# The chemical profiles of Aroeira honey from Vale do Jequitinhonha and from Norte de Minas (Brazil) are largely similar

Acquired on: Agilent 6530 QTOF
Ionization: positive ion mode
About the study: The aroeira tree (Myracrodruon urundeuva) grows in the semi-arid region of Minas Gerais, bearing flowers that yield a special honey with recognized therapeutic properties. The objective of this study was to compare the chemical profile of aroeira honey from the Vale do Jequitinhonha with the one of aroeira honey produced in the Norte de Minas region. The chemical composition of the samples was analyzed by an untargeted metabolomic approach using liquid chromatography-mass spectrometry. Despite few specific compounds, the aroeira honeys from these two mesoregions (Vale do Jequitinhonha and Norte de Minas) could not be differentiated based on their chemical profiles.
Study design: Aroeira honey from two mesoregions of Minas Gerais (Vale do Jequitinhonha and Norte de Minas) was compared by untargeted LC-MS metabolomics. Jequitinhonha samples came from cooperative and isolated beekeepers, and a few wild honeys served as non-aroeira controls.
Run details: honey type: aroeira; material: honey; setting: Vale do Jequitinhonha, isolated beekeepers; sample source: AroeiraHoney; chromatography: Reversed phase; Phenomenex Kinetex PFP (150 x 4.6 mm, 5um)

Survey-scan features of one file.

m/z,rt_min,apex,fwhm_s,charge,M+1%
196.097,7.67,2.2e3,12,-,-
353.132,7.67,1.0e3,8,-,-
398.179,7.67,9.7e2,4,-,-
208.097,7.68,1.5e3,10,-,-
334.126,7.70,1.7e3,6,-,-
148.074,7.70,1.2e3,4,-,-
140.955,7.70,1.1e3,8,-,-
381.141,7.70,3.6e3,25,1,32
264.122,7.70,1.4e3,7,-,-
402.113,7.70,1.3e3,10,-,-
126.968,7.70,1.2e3,8,-,-
391.207,7.70,1.1e3,8,-,-
312.144,7.71,3.3e3,11,-,-
389.178,7.71,1.6e3,6,-,-
281.136,7.71,1.4e3,6,-,-
162.090,7.71,1.2e3,8,-,-
122.069,7.71,1.0e3,10,-,-
367.101,7.72,4.4e3,11,-,-
140.959,7.72,1.3e3,5,-,-
279.161,7.73,1.4e3,6,-,-
427.160,7.73,1.3e3,3,-,-
297.238,7.74,1.5e3,4,-,-
109.943,7.74,1.0e3,4,-,-
128.951,7.75,3.3e3,129,-,-
266.139,7.75,2.3e3,5,-,-
194.118,7.75,1.4e3,30,-,-
162.109,7.75,1.3e3,4,-,-
290.160,7.76,3.9e3,7,-,-
309.097,7.76,2.9e3,8,-,-
287.066,7.76,1.2e3,4,-,-
165.054,7.76,9.8e2,10,-,-
146.060,7.77,2.7e3,4,-,-
363.116,7.77,1.2e3,9,-,-
234.149,7.77,1.0e3,13,-,-
262.133,7.78,2.7e3,9,-,-
122.968,7.78,1.1e3,10,-,-
308.170,7.79,2.0e3,7,-,-
129.056,7.79,1.1e3,5,-,-
367.151,7.80,1.3e3,3,-,-
151.026,7.80,1.0e3,6,-,-
153.138,7.80,3.1e3,42,-,-
149.058,7.80,1.7e3,7,-,-
150.093,7.80,1.5e3,9,-,-
201.123,7.80,1.1e3,21,-,-
247.107,7.81,3.9e3,5,-,-
201.103,7.81,1.2e3,4,-,-
303.149,7.81,1.1e3,5,-,-
441.801,7.81,1.1e3,18,-,-
273.183,7.81,1.0e3,5,-,-
264.127,7.82,1.3e3,3,-,-
289.095,7.84,1.3e3,6,-,-
264.123,7.84,1.3e3,4,-,-
158.153,7.84,1.0e3,11,-,-
275.110,7.85,2.4e3,13,-,-
253.108,7.85,1.6e3,4,-,-
257.093,7.85,1.5e3,2,-,-
320.126,7.86,1.1e3,2,-,-
127.074,7.86,1.1e3,6,-,-
175.086,7.86,1.9e3,5,-,-
265.025,7.86,1.5e3,3,-,-
303.170,7.86,1.1e3,6,-,-
122.971,7.86,9.8e2,5,-,-
116.931,7.87,1.7e3,10,-,-
151.112,7.87,1.1e3,8,-,-
147.092,7.87,9.8e2,9,-,-
217.105,7.89,1.4e3,11,-,-
121.029,7.90,3.2e3,7,-,-
303.142,7.90,1.2e3,7,-,-
122.964,7.90,1.2e3,4,-,-
113.059,7.90,9.9e2,11,-,-
297.239,7.91,2.6e3,5,-,-
393.297,7.91,2.5e3,11,-,-
279.159,7.91,1.9e3,10,-,-
245.078,7.91,1.3e3,4,-,-
136.932,7.91,3.9e3,4,-,-
315.157,7.91,2.3e3,19,-,-
146.060,7.91,2.0e3,5,-,-
126.967,7.91,1.4e3,20,-,-
329.172,7.92,2.3e3,18,1,29
123.097,7.92,1.4e3,6,-,-
363.113,7.92,1.1e3,5,-,-
273.186,7.93,1.0e3,17,-,-
479.169,7.94,1.6e3,4,-,-
265.024,7.94,1.4e3,6,-,-
343.135,7.94,1.1e3,4,-,-
319.129,7.95,3.8e3,19,-,-
387.163,7.95,2.9e3,4,-,-
152.078,7.95,1.4e3,5,-,-
176.072,7.95,1.2e3,3,-,-
121.101,7.95,1.2e3,10,-,-
371.168,7.96,3.4e3,3,-,-
234.044,7.96,3.3e3,4,-,-
149.058,7.96,2.3e3,6,-,-
365.106,7.96,1.8e3,17,-,-
137.965,7.96,1.2e3,18,-,-
192.099,7.96,9.7e2,7,-,-
107.049,7.97,3.9e3,4,-,-
120.056,7.97,3.5e3,4,-,-
218.078,7.97,2.8e3,5,-,-
117.058,7.97,1.8e3,4,-,-
280.050,7.97,1.7e3,4,-,-
429.132,7.97,1.6e3,3,-,-
359.123,7.97,1.6e3,3,-,-
124.084,7.97,1.4e3,4,-,-
285.994,7.97,1.4e3,4,-,-
391.206,7.97,1.3e3,9,-,-
104.055,7.97,9.8e2,5,-,-
349.139,7.97,4.1e3,8,-,-
360.107,7.97,2.9e3,7,-,-
119.049,7.97,2.6e3,3,-,-
305.154,7.97,1.8e3,6,-,-
551.232,7.97,1.2e3,6,-,-
236.129,7.97,1.2e3,5,-,-
392.287,7.97,9.9e2,17,-,-
323.160,7.99,3.3e3,4,-,-
186.148,7.99,1.8e3,24,-,-
368.152,7.99,1.2e3,5,-,-
129.056,7.99,1.2e3,7,-,-
185.108,7.99,1.2e3,5,-,-
104.008,7.99,9.9e2,11,-,-
310.128,8.00,2.6e3,7,-,-
296.150,8.00,2.1e3,8,1,29
144.102,8.00,1.2e3,14,-,-
140.958,8.00,1.2e3,5,-,-
116.072,8.00,1.1e3,5,-,-
231.121,8.01,2.4e3,19,-,-
445.796,8.01,1.6e3,24,-,-
126.949,8.01,1.3e3,42,-,-
330.190,8.01,1.0e3,3,-,-
382.148,8.01,1.0e3,9,-,-
485.128,8.02,1.2e3,4,-,-
223.071,8.02,9.8e2,3,-,-
545.127,8.02,1.3e3,5,-,-
302.196,8.03,2.2e3,4,1,31
253.097,8.03,1.1e3,4,-,-
110.975,8.04,3.0e3,12,-,-
228.103,8.04,2.2e3,4,-,-
165.054,8.04,1.8e3,4,-,-
529.201,8.05,3.6e3,10,-,-
289.090,8.05,1.8e3,15,-,-
127.038,8.05,1.7e3,13,-,-
170.996,8.05,1.5e3,20,-,-
387.119,8.05,1.5e3,7,-,-
325.271,8.05,1.2e3,42,-,-
499.193,8.05,1.1e3,10,-,-
383.072,8.05,1.0e3,5,-,-
114.091,8.06,3.5e3,23,-,-
351.079,8.06,1.5e3,24,-,-
303.140,8.06,1.2e3,5,-,-
351.154,8.06,1.1e3,3,-,-
258.076,8.07,4.5e3,4,-,-
363.119,8.07,1.1e3,10,-,-
314.161,8.07,1.9e3,13,-,-
238.108,8.07,1.9e3,5,-,-
295.109,8.07,1.3e3,6,-,-
137.963,8.07,1.1e3,4,-,-
144.099,8.07,1.1e3,9,-,-
132.080,8.08,3.5e3,5,-,-
295.115,8.08,1.3e3,3,-,-
338.146,8.08,1.3e3,4,-,-
371.169,8.08,1.3e3,3,-,-
178.086,8.09,2.3e3,5,-,-
323.071,8.09,1.1e3,2,-,-
104.049,8.09,1.0e3,14,-,-
313.175,8.09,9.8e2,14,-,-
227.125,8.10,2.1e3,5,-,-
112.956,8.10,1.5e3,21,-,-
217.105,8.10,1.2e3,12,-,-
134.891,8.10,1.2e3,5,-,-
149.061,8.12,1.6e3,4,-,-
314.158,8.12,1.3e3,5,-,-
223.061,8.13,1.6e3,6,-,-
105.036,8.13,1.0e3,3,-,-
242.092,8.13,2.7e3,4,-,-
365.106,8.13,1.4e3,13,-,-
273.184,8.13,1.4e3,17,-,-
129.102,8.13,1.4e3,11,-,-
331.129,8.14,4.0e3,4,1,25
161.064,8.14,1.9e3,4,-,-
134.942,8.14,1.1e3,7,-,-
257.092,8.15,2.9e3,5,-,-
120.081,8.15,1.9e3,9,-,-
204.063,8.15,1.7e3,4,-,-
273.126,8.15,1.3e3,7,-,-
320.184,8.16,1.3e3,5,-,-
281.102,8.16,1.1e3,4,-,-
266.139,8.17,3.4e3,4,-,-
241.944,8.17,2.4e3,172,-,-
356.134,8.17,2.1e3,4,-,-
327.134,8.18,4.5e3,4,1,25
105.070,8.18,2.8e3,9,-,-
137.962,8.18,1.4e3,5,-,-
123.100,8.18,1.1e3,4,-,-
201.102,8.18,4.3e3,4,1,21
150.127,8.18,1.1e3,9,-,-
217.109,8.18,9.8e2,5,-,-
149.062,8.21,2.0e3,5,-,-
353.304,8.21,1.7e3,10,-,-
371.168,8.22,4.0e3,5,1,23
148.075,8.22,1.4e3,3,-,-
140.956,8.22,1.2e3,5,-,-
163.049,8.22,1.0e3,6,-,-
279.135,8.23,2.0e3,3,-,-
279.158,8.23,2.0e3,6,-,-
347.127,8.23,1.8e3,6,-,-
451.169,8.23,1.7e3,4,-,-
107.086,8.23,1.5e3,5,-,-
419.315,8.23,1.3e3,23,-,-
120.907,8.23,1.2e3,13,-,-
173.071,8.23,1.1e3,3,-,-
347.121,8.24,1.7e3,7,-,-
331.129,8.24,3.7e3,5,-,-
321.144,8.24,3.1e3,8,1,25
225.110,8.24,3.0e3,10,-,-
218.066,8.24,1.8e3,7,-,-
158.060,8.24,1.4e3,9,-,-
465.187,8.24,1.1e3,5,-,-
132.081,8.25,1.5e3,7,-,-
127.072,8.25,1.3e3,17,-,-
259.111,8.25,1.3e3,10,-,-
111.044,8.26,1.6e3,9,-,-
183.099,8.26,1.1e3,9,-,-
207.111,8.26,9.6e2,6,-,-
303.136,8.27,3.2e3,7,-,-
276.121,8.27,2.3e3,5,-,-
332.115,8.27,2.0e3,5,-,-
304.138,8.27,1.3e3,3,-,-
156.080,8.27,1.3e3,11,-,-
138.966,8.27,1.2e3,4,-,-
441.802,8.27,1.2e3,51,-,-
123.080,8.27,1.1e3,12,-,-
213.066,8.27,1.0e3,4,-,-
140.957,8.27,1.0e3,3,-,-
332.120,8.28,1.9e3,6,-,-
411.114,8.28,1.7e3,4,-,-
144.101,8.28,1.0e3,8,-,-
165.066,8.29,3.6e3,4,-,-
351.144,8.29,2.7e3,8,-,-
211.090,8.29,1.6e3,4,-,-
110.071,8.29,1.5e3,19,-,-
265.023,8.29,1.4e3,30,-,-
147.064,8.29,1.2e3,5,-,-
118.066,8.29,1.1e3,7,-,-
135.044,8.29,2.2e3,5,-,-
185.109,8.29,1.0e3,15,-,-
207.031,8.29,1.0e3,22,-,-
290.112,8.30,2.7e3,5,-,-
276.124,8.30,2.0e3,4,-,-
211.085,8.30,1.5e3,4,-,-
203.078,8.30,1.3e3,6,-,-
313.121,8.30,1.1e3,8,-,-
410.135,8.32,2.0e3,5,1,43
249.124,8.32,1.1e3,3,-,-
162.109,8.32,1.0e3,5,-,-
924.015,8.32,9.7e2,37,-,-
324.163,8.33,3.7e3,11,-,-
112.956,8.33,1.7e3,51,-,-
153.138,8.33,1.3e3,17,-,-
353.301,8.34,1.6e3,7,-,-
273.188,8.34,1.5e3,6,-,-
138.963,8.34,1.3e3,11,-,-
227.082,8.34,1.2e3,3,-,-
283.110,8.34,1.1e3,10,-,-
325.162,8.34,1.0e3,4,-,-
232.133,8.35,3.9e3,28,-,-
133.064,8.35,1.4e3,13,-,-
152.903,8.36,1.3e3,17,-,-
369.154,8.37,9.8e2,4,-,-
274.108,8.38,2.4e3,4,-,-
244.941,8.38,1.9e3,111,-,-
267.119,8.38,1.8e3,4,-,-
216.980,8.38,1.1e3,26,-,-
259.078,8.38,1.1e3,6,-,-
365.110,8.38,1.1e3,6,-,-
124.039,8.38,1.0e3,16,-,-
304.129,8.39,3.6e3,4,-,-
267.122,8.39,2.0e3,4,-,-
245.100,8.39,1.3e3,18,-,-
162.113,8.39,1.0e3,6,-,-
463.170,8.40,9.6e2,16,-,-
355.187,8.41,3.0e3,5,1,26
321.127,8.41,2.2e3,4,1,31
279.133,8.41,1.8e3,9,-,-
199.086,8.42,1.5e3,5,-,-
349.090,8.42,1.1e3,7,-,-
194.118,8.42,1.0e3,6,-,-
111.010,8.42,1.0e3,10,-,-
141.958,8.43,1.5e3,22,-,-
126.968,8.43,1.2e3,18,-,-
283.175,8.44,2.3e3,5,-,-
170.996,8.44,1.3e3,8,-,-
140.957,8.44,1.1e3,12,-,-
105.034,8.44,1.1e3,7,-,-
126.948,8.45,1.0e3,17,-,-
357.102,8.45,9.7e2,3,-,-
507.263,8.45,1.3e3,6,1,35
289.093,8.45,1.1e3,6,-,-
499.142,8.46,4.1e3,4,1,24
310.127,8.46,9.8e2,9,-,-
151.110,8.47,1.3e3,11,-,-
144.103,8.47,1.2e3,4,-,-
162.111,8.47,1.1e3,11,-,-
104.107,8.47,1.1e3,31,-,-
329.170,8.48,1.6e3,11,1,36
217.104,8.48,1.3e3,22,-,-
347.087,8.48,1.0e3,11,-,-
302.105,8.48,9.7e2,5,-,-
315.152,8.48,9.7e2,4,-,-
149.054,8.49,1.9e3,7,-,-
137.060,8.50,2.1e3,8,-,-
116.070,8.50,1.7e3,5,-,-
127.038,8.51,1.6e3,14,-,-
136.075,8.51,1.5e3,10,-,-
287.111,8.51,1.8e3,6,-,-
167.034,8.51,1.4e3,23,-,-
129.054,8.52,1.0e3,3,-,-
325.120,8.53,3.7e3,4,1,26
171.056,8.53,3.4e3,3,-,-
342.155,8.53,1.2e3,8,-,-
170.996,8.53,1.2e3,7,-,-
136.112,8.53,1.0e3,30,-,-
169.077,8.54,2.1e3,4,-,-
128.050,8.54,1.6e3,5,-,-
140.954,8.54,1.6e3,4,-,-
324.146,8.55,2.5e3,7,-,-
365.107,8.56,1.3e3,9,-,-
275.050,8.57,2.3e3,9,-,-
334.107,8.57,1.8e3,17,-,-
479.167,8.57,1.8e3,4,-,-
265.029,8.57,1.6e3,5,-,-
538.152,8.57,1.2e3,7,-,-
303.143,8.57,1.0e3,8,-,-
161.106,8.58,2.9e3,5,-,-
289.047,8.58,1.2e3,4,-,-
128.145,8.58,1.0e3,8,-,-
551.229,8.59,3.1e3,3,-,-
447.135,8.59,2.5e3,3,-,-
323.196,8.59,1.1e3,11,-,-
399.130,8.59,1.0e3,5,-,-
145.049,8.59,9.9e2,6,-,-
127.054,8.60,1.5e3,4,-,-
294.993,8.60,1.3e3,3,-,-
297.029,8.60,1.1e3,8,-,-
227.079,8.61,4.3e3,5,-,-
289.120,8.61,4.2e3,5,-,-
465.186,8.61,1.6e3,6,-,-
425.140,8.61,1.5e3,3,-,-
103.053,8.61,1.7e3,6,-,-
157.075,8.62,1.1e3,7,-,-
301.009,8.62,1.1e3,4,-,-
301.192,8.62,1.0e3,2,-,-
247.108,8.62,9.9e2,3,-,-
375.154,8.63,1.5e3,15,-,-
186.148,8.63,1.4e3,14,-,-
123.099,8.63,1.4e3,21,-,-
123.116,8.63,1.1e3,8,-,-
354.123,8.63,9.8e2,5,-,-
244.097,8.64,2.1e3,4,-,-
533.219,8.64,1.3e3,6,-,-
297.031,8.64,1.1e3,6,-,-
133.929,8.65,1.6e3,4,-,-
431.178,8.65,9.8e2,7,-,-
167.034,8.66,1.3e3,10,-,-
127.074,8.66,1.2e3,17,-,-
280.144,8.67,2.3e3,4,-,-
340.165,8.67,1.6e3,4,-,-
265.023,8.67,1.5e3,8,-,-
104.107,8.67,9.8e2,6,-,-
293.149,8.67,1.6e3,3,-,-
405.166,8.67,1.6e3,3,-,-
273.182,8.67,1.3e3,4,-,-
133.063,8.67,1.1e3,14,-,-
122.055,8.67,1.1e3,5,-,-
148.076,8.67,9.7e2,3,-,-
149.059,8.68,1.7e3,12,-,-
135.080,8.68,1.3e3,8,-,-
329.171,8.69,2.1e3,13,-,-
138.964,8.69,1.0e3,21,-,-
256.106,8.70,1.8e3,5,-,-
287.109,8.70,1.6e3,5,-,-
271.208,8.70,9.9e2,9,-,-
347.123,8.71,2.1e3,15,-,-
256.109,8.71,1.9e3,6,-,-
110.071,8.71,1.1e3,6,-,-
126.949,8.72,9.8e2,44,-,-
158.060,8.72,3.8e3,4,-,-
141.958,8.72,1.2e3,12,-,-
134.893,8.73,1.7e3,5,-,-
373.183,8.74,4.2e3,5,-,-
211.087,8.74,3.1e3,3,-,-
260.110,8.74,2.1e3,3,-,-
197.071,8.74,1.4e3,6,-,-
271.107,8.75,2.4e3,5,-,-
319.131,8.75,1.6e3,5,-,-
152.980,8.75,1.2e3,6,-,-
153.138,8.75,1.2e3,15,-,-
216.121,8.75,1.0e3,7,-,-
155.154,8.76,3.3e3,14,-,-
170.996,8.76,1.3e3,7,-,-
349.092,8.76,1.2e3,5,-,-
